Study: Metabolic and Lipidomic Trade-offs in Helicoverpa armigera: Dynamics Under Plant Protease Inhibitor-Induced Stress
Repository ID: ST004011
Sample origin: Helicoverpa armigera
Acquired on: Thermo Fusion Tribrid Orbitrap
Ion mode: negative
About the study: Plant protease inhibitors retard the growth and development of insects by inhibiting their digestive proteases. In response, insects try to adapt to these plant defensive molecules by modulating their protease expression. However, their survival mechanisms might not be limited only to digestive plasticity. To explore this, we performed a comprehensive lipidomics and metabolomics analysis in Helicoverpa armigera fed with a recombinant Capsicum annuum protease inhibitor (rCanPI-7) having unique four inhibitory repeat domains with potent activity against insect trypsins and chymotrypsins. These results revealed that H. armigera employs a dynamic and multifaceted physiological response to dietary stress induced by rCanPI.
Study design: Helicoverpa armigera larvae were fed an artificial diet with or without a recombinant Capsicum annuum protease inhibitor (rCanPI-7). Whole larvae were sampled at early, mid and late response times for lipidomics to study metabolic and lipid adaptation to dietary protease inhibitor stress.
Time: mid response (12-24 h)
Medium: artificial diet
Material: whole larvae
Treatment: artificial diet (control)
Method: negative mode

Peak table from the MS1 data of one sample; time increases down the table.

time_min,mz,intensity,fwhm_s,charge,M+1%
11.38,922.5811,3.2e4,20,1,79
11.38,860.5230,2.3e4,25,-,-
11.38,954.5254,1.3e4,13,1,58
11.38,766.5047,1.2e4,14,-,-
11.41,570.5124,7.5e4,14,1,45
11.41,700.5318,5.9e4,13,-,-
11.41,675.5479,3.9e4,14,1,49
11.41,690.5096,3.2e4,16,1,42
11.41,858.5476,2.6e4,14,-,-
11.41,1006.5258,2.0e4,14,1,53
11.41,395.3905,1.2e4,13,-,-
11.41,874.5816,1.2e4,21,-,-
11.41,798.4897,1.0e4,11,-,-
11.41,944.4887,1.0e4,11,-,-
11.44,852.5006,9.0e4,11,1,54
11.44,699.4998,4.5e4,21,1,47
11.44,705.5580,3.1e4,14,1,53
11.44,774.4831,2.7e4,11,-,-
11.44,822.5309,1.6e4,21,-,-
11.44,816.5220,1.5e4,11,-,-
11.44,781.5656,1.5e4,16,-,-
11.44,929.5398,1.1e4,21,-,-
11.44,799.6024,9.2e3,30,-,-
11.47,859.5817,9.0e4,11,1,44
11.47,659.4393,3.2e4,12,1,43
11.47,794.6033,2.2e4,12,-,-
11.47,920.4911,1.4e4,11,-,-
11.47,716.5747,1.4e4,12,-,-
11.47,835.5357,9.8e3,34,-,-
11.50,599.5012,6.5e4,12,1,45
11.50,578.5172,5.4e4,16,1,39
11.50,860.5046,3.9e4,16,1,42
11.50,692.5101,3.7e4,11,1,32
11.50,650.5005,3.4e4,9,1,21
11.50,696.4891,3.1e4,9,-,-
11.50,840.5819,2.7e4,12,-,-
11.50,536.5059,2.7e4,9,1,54
11.50,871.5807,2.4e4,20,1,42
11.50,823.5211,2.1e4,14,-,-
11.50,621.5224,1.8e4,7,-,-
